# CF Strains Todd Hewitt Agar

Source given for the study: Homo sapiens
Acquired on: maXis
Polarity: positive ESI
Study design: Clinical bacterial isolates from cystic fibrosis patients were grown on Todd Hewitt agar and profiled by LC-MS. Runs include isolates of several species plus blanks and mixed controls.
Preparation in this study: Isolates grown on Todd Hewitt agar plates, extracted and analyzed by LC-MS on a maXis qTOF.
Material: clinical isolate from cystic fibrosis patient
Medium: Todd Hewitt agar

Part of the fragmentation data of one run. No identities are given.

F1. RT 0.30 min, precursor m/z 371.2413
strong (>30%): 118.087 191.078 195.113 254.162
medium (5-30%): 98.956 110.071 114.057 116.074 119.053 119.092 120.002 122.100 123.049 131.013 133.041 140.067 154.087 162.047 167.117 180.005 181.095 192.023 194.023 194.130 196.114 202.087 203.037 212.140 224.147 235.122 236.128 254.121 255.160 259.138 280.090 299.117

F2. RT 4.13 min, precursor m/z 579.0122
strong (>30%): 229.042 230.000 244.995
medium (5-30%): 116.015 120.023 132.038 167.002 169.014 183.056 186.033 212.978 213.003 219.033 226.003 230.042 230.067 230.979 245.999 257.006 260.998 263.015 287.979 308.992 309.993 334.013 418.943 423.017 440.025 456.487 483.945 489.996 490.999 505.963 533.948 552.978 568.942

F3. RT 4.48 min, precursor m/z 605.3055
strong (>30%): 198.113 213.158 229.156 230.114 241.159 245.111 425.210 425.710
medium (5-30%): 86.103 114.093 137.088 167.080 187.120 197.129 199.143 211.153 232.121 234.131 281.156 297.180 303.181 315.191 329.152 330.177 331.182 342.184 365.217 377.692 426.219 466.046 471.167 489.315 498.704 513.944 545.793 597.278

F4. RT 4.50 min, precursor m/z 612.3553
strong (>30%): 199.106 199.146 245.111 298.215 344.182 345.187 553.262 553.770
medium (5-30%): 114.059 171.147 213.087 227.105 228.110 229.154 230.113 259.153 287.148 288.163 314.189 326.165 342.185 358.968 360.188 383.231 395.265 402.706 406.184 427.272 455.269 472.289 544.259 553.001 554.280 555.314 583.321 584.333

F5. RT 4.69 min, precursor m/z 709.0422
strong (>30%): 200.140 228.132 633.331
medium (5-30%): 84.985 119.079 131.122 140.121 141.104 155.120 183.121 200.174 229.160 235.157 245.115 263.138 294.185 365.217 376.689 417.234 425.219 427.200 431.702 445.214 467.274 535.781 583.323 583.422 584.363 588.330 600.656 632.985 633.689 635.700 646.331 650.856 676.010

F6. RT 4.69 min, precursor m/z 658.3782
strong (>30%): 245.115 246.117 344.184 427.274 474.741 583.322
medium (5-30%): 126.057 146.097 197.128 199.141 213.160 227.102 229.153 241.156 284.101 292.169 326.198 341.180 342.182 343.182 355.158 376.226 406.706 414.213 416.253 424.749 425.295 433.352 455.269 456.263 475.255 475.757 476.248 555.324 567.217 574.796

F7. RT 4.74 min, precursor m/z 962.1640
strong (>30%): 245.112 344.182
medium (5-30%): 78.972 114.054 230.111 315.159 326.212 341.407 345.180 346.189 360.189 373.204 425.738 435.204 469.271 479.245 499.068 540.253 552.231 638.358 640.344 685.392 693.383 756.888 797.440 807.243 838.629 877.243 926.515 927.496 928.445 933.000 941.429 946.357 959.525 960.428

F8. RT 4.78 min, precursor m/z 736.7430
strong (>30%): 200.139 228.134 344.182 475.238
medium (5-30%): 120.080 136.073 184.089 189.127 201.166 227.105 230.114 335.134 341.217 345.189 417.740 452.246 453.244 455.264 463.753 472.247 474.682 474.753 475.746 516.232 516.828 517.303 567.797 581.333 583.332 583.375 584.327 596.856 617.374 637.480 639.345 682.362

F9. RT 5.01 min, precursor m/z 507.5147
strong (>30%): 413.263 505.337
medium (5-30%): 104.049 118.089 144.082 167.022 170.147 183.015 195.123 198.097 202.107 202.127 212.206 217.143 228.991 229.150 240.171 245.131 294.695 338.985 340.656 350.954 354.879 361.690 367.082 375.205 376.982 379.027 382.017 382.044 390.243 415.230 417.075 426.933 470.228 493.295

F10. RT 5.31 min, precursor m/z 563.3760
strong (>30%): 563.376
medium (5-30%): 47.919 86.100 108.053 128.071 131.008 133.061 142.083 151.013 163.154 164.121 175.036 208.903 232.009 252.162 256.266 287.077 302.873 312.855 332.910 351.021 353.745 357.013 359.032 362.124 366.164 373.235 374.981 380.874 383.081 395.708 402.938 428.247 457.320 463.389 471.182

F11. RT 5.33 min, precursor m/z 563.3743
strong (>30%): 563.376
medium (5-30%): 99.045 136.072 151.006 183.082 191.986 202.086 203.981 210.088 215.137 227.066 231.101 275.013 291.866 305.973 314.972 317.967 322.935 324.931 353.214 355.013 355.084 359.944 363.256 389.983 404.088 406.882 443.306 444.437 451.088 451.134 459.205 459.772 469.029 511.733 543.043

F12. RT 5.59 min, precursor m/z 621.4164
strong (>30%): 621.419
medium (5-30%): 131.030 149.009 151.010 162.918 201.112 227.114 243.133 257.818 259.071 269.111 272.165 276.151 281.009 288.962 317.049 336.829 347.999 365.962 372.835 378.940 393.867 411.978 413.269 415.986 436.913 445.196 456.988 492.900 493.051 494.981 496.074 544.980 548.140 600.113 619.424

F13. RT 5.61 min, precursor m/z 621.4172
strong (>30%): 621.417
medium (5-30%): 129.101 136.073 153.055 190.106 207.930 221.100 235.001 257.968 264.171 278.997 290.946 294.817 314.940 356.997 360.189 362.162 371.145 379.208 383.252 393.260 396.879 396.923 401.965 402.228 413.278 436.992 454.827 464.070 466.965 474.227 511.117 532.958 555.318 567.290 612.207

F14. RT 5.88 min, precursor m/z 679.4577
strong (>30%): 679.459
medium (5-30%): 117.999 118.094 147.060 148.973 149.009 151.011 167.158 189.121 217.137 229.153 230.145 245.035 246.128 269.020 282.976 389.454 410.193 417.013 419.228 421.234 424.889 427.072 453.189 478.071 482.143 496.279 523.038 548.975 573.339 612.006 619.089 621.277 621.921 650.399 657.021

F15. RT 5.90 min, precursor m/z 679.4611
strong (>30%): 679.461
medium (5-30%): 149.022 151.004 151.050 170.983 179.014 240.849 263.164 270.339 284.044 369.165 391.119 392.001 425.919 431.030 436.985 437.239 446.843 451.135 490.918 493.993 496.014 496.962 514.973 524.281 537.011 543.012 565.045 569.286 573.006 585.989 607.388 653.435 674.673 675.613 677.589

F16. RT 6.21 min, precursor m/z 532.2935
strong (>30%): 437.195 438.197
medium (5-30%): 118.090 119.088 119.105 133.068 149.009 151.011 208.983 214.075 225.966 229.111 245.003 250.989 268.965 281.139 284.130 289.947 307.687 308.975 318.868 323.157 330.018 331.023 364.819 368.931 377.225 386.919 405.172 415.205 418.257 437.076 439.202 441.517 476.225 485.099

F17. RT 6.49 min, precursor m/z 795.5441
strong (>30%): 795.542
medium (5-30%): 151.008 154.085 174.881 176.071 233.128 238.022 378.802 386.865 453.688 496.784 512.611 521.003 522.997 530.736 535.813 542.015 545.900 570.989 575.845 598.824 626.953 631.046 631.941 637.941 655.112 680.664 684.726 720.993 753.043

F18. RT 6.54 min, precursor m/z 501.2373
strong (>30%): 317.142 335.154 336.154 353.166 409.192 410.189
medium (5-30%): 115.037 131.001 135.080 138.056 149.007 164.931 220.964 228.786 246.974 247.199 249.027 301.174 318.146 323.159 326.149 337.160 343.313 345.183 345.992 351.803 354.170 354.265 356.119 357.377 393.197 403.133 411.190 413.198 428.214 441.024

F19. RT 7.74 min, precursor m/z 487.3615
strong (>30%): 487.358
medium (5-30%): 82.983 102.097 111.043 131.005 175.036 177.104 184.980 257.066 274.098 284.261 286.030 301.152 313.161 318.932 319.167 323.822 338.004 338.903 343.132 343.217 363.195 367.222 373.201 385.977 429.330 445.012 468.423 482.283 485.234 485.309 485.346

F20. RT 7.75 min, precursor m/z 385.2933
strong (>30%): 324.325 385.293
medium (5-30%): 97.994 107.014 118.974 121.030 149.989 157.085 261.255 324.083 325.347 341.205 383.268 383.311

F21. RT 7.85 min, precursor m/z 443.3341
strong (>30%): 443.335
medium (5-30%): 85.099 120.083 123.121 132.988 158.013 164.929 168.063 203.091 208.128 210.134 239.992 247.230 263.115 283.275 296.337 301.115 308.144 320.251 330.206 331.070 340.310 341.319 345.190 372.322 399.233 407.215 441.275 441.318
weak (<5%): 280.300 293.015 353.229 359.971 440.411

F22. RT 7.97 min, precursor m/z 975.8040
strong (>30%): 313.357
medium (5-30%): 133.086 140.066 205.845 221.068 289.787 296.340 301.121 311.250 311.282 312.057 312.338 314.358 315.365 401.076 413.173 429.911 450.328 472.182 517.953 559.363 563.518 586.960 599.938 678.979 685.425 686.495 766.852 770.577 795.229 803.598 822.729 912.864
weak (<5%): 352.896 505.242 777.945

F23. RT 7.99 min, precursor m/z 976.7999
strong (>30%): 313.361
medium (5-30%): 63.959 236.796 247.830 265.701 296.329 302.312 311.254 313.309 314.038 314.249 314.361 315.365 318.329 367.870 386.067 416.003 421.021 436.053 486.711 494.880 516.954 570.851 573.262 573.838 607.274 623.275 658.882 671.350 678.156 685.434 742.973 750.012 765.564 788.968 834.942

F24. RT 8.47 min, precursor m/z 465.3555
strong (>30%): 311.294 465.355
medium (5-30%): 98.986 102.092 110.102 176.060 184.170 185.143 235.169 248.225 311.240 313.365 328.317 353.229 361.795 368.353 390.840 454.985 459.273
weak (<5%): 140.972 184.981 194.970 227.001 252.986 257.911 344.172 353.162 354.235 368.408 369.363 424.266 424.295 447.401 461.449 462.406 463.334

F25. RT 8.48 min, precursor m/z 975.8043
strong (>30%): 313.357 314.362
medium (5-30%): 54.962 164.085 186.889 190.027 200.952 248.112 277.068 294.309 296.327 297.334 300.335 302.804 311.023 312.339 313.225 315.367 320.222 323.900 371.820 393.016 404.040 465.354 467.365 497.269 519.271 556.851 568.181 599.126 619.079 646.491 664.128 685.428 796.480 938.668

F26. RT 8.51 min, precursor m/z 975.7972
strong (>30%): 313.360
medium (5-30%): 78.988 145.967 176.134 230.120 280.956 290.191 294.252 296.328 297.342 299.224 311.149 311.226 311.338 313.049 313.246 313.932 314.360 315.362 385.267 410.874 435.187 458.184 464.777 465.356 486.150 535.357 596.934 604.266 628.268 685.413 751.462 755.828 862.994 884.920 918.508

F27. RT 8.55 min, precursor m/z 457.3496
strong (>30%): 457.350
medium (5-30%): 95.085 109.101 124.116 162.054 169.034 184.886 222.827 231.942 283.256 284.144 295.227 307.119 322.239 324.978 332.855 386.333 387.283 407.351 411.756 419.253
weak (<5%): 157.122 452.757

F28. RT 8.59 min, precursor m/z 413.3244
strong (>30%): 413.325
medium (5-30%): 102.100 139.020 169.101 172.056 177.054 202.101 204.914 234.113 283.272 313.172 315.142 320.678 355.257 371.157 372.422 396.373
weak (<5%): 212.223 370.246 401.113

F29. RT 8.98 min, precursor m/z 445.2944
strong (>30%): 445.291
medium (5-30%): 94.073 95.091 119.970 129.104 140.070 155.071 158.016 168.079 186.115 190.969 198.021 235.126 262.037 266.078 276.080 277.214 282.816 283.106 295.105 300.171 301.115 315.174 333.173 353.674 369.352 389.222 389.274 390.235 393.257 398.843 399.234 403.250 407.358 442.362 442.433

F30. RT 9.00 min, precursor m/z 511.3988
strong (>30%): 511.398
medium (5-30%): 110.032 128.950 135.101 149.029 149.060 155.190 176.063 184.892 205.191 249.085 254.894 256.251 257.248 257.286 283.167 283.267 296.846 309.906 310.869 311.125 318.298 332.309 336.187 340.168 369.371 372.169 385.206 395.263 400.269 401.241 444.175 473.337 479.372 509.347 509.413

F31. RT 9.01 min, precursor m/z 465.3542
strong (>30%): 465.355
medium (5-30%): 109.099 110.131 156.137 157.065 157.082 185.094 186.856 212.165 263.167 306.199 311.086 311.306 349.283 352.195 353.221 353.249 355.085 399.378 415.346 418.748 422.320 429.108 431.950 448.407 459.712 463.295 463.355
weak (<5%): 184.202 426.977 432.293

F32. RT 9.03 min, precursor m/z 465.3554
strong (>30%): 465.358
medium (5-30%): 145.104 149.094 150.098 153.055 171.118 184.890 190.126 191.106 208.900 246.081 250.178 272.241 306.209 311.096 353.232 354.240 424.987 433.861 434.010 450.413
weak (<5%): 131.054 163.096 189.088 232.139 233.987 250.138 330.044 330.141 353.274 354.931 395.273 405.272 408.227 422.013 453.938

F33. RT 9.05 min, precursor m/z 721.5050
strong (>30%): 685.435
medium (5-30%): 184.891 199.099 239.235 284.818 353.274 368.355 381.119 391.048 394.353 406.313 421.205 439.212 439.323 457.805 462.714 496.279 551.323 551.360 563.471 577.524 578.520 579.516 607.386 607.510 608.401 608.446 619.014 624.536 651.377 657.419 686.435 686.467 718.458 718.540 719.440

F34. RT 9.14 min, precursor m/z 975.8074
strong (>30%): 313.359 314.363
medium (5-30%): 123.117 144.848 157.125 203.131 209.864 257.146 261.181 264.857 294.869 296.320 296.346 297.336 298.327 298.351 315.364 316.318 331.103 346.803 359.067 405.937 510.970 536.333 575.316 585.710 596.740 735.456 741.123 761.479 796.408 804.659 806.087 928.961 971.623 973.606

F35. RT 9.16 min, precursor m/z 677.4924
strong (>30%): 607.391 663.456 664.462
medium (5-30%): 108.088 117.093 161.019 175.129 176.066 181.097 208.045 233.163 236.176 266.136 280.254 319.213 349.269 409.852 415.299 435.179 441.944 467.198 495.262 499.696 510.943 523.402 526.655 536.483 551.321 552.335 563.496 608.400 629.226 635.019 638.977 661.851 675.449

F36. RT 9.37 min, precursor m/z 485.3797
strong (>30%): 485.379
medium (5-30%): 95.082 184.888 199.147 209.072 229.903 242.842 267.265 268.192 283.209 286.847 297.260 309.188 314.351 346.791 353.797 371.191 373.158 377.197 385.169 400.272 449.278 453.425 460.381 481.842 482.352 482.427 483.249 483.519
weak (<5%): 157.085

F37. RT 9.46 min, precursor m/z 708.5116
strong (>30%): 495.267 551.328 552.334 607.389 608.393 663.453 664.458
medium (5-30%): 149.855 209.084 210.120 233.173 254.142 287.993 334.839 343.206 439.202 471.771 496.267 497.286 509.918 511.225 537.513 539.001 548.472 550.382 551.217 553.340 567.328 592.371 595.462 609.403 637.534 665.449 666.462 706.394 708.507

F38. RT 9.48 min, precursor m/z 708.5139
strong (>30%): 495.269 496.277 551.331 552.334 607.393 608.396 663.457 664.461
medium (5-30%): 117.094 173.114 177.112 213.209 239.134 244.851 309.231 318.844 348.779 390.306 439.203 447.289 470.207 492.668 495.340 497.100 510.602 551.102 553.334 564.508 589.474 607.251 607.507 609.396 654.604 664.165 665.456 705.529

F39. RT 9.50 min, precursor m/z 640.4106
strong (>30%): 637.401 640.412
medium (5-30%): 87.047 145.089 186.124 195.101 197.110 203.128 211.100 213.119 229.151 249.084 254.145 256.840 309.325 322.129 334.112 336.169 338.202 342.202 349.277 351.748 369.818 377.063 399.280 419.290 504.663 560.908 583.960 591.382 638.417 638.772

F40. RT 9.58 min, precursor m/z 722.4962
strong (>30%): 685.433
medium (5-30%): 495.264 551.332 607.390 608.388 663.454 664.452 686.436
weak (<5%): 203.131 206.890 223.896 225.888 233.184 246.187 251.140 294.954 315.985 377.213 391.941 399.919 404.752 496.271 514.043 528.837 552.326 553.323 557.297 577.511 591.424 611.485 662.490 665.453 684.008 684.794 687.070 719.504
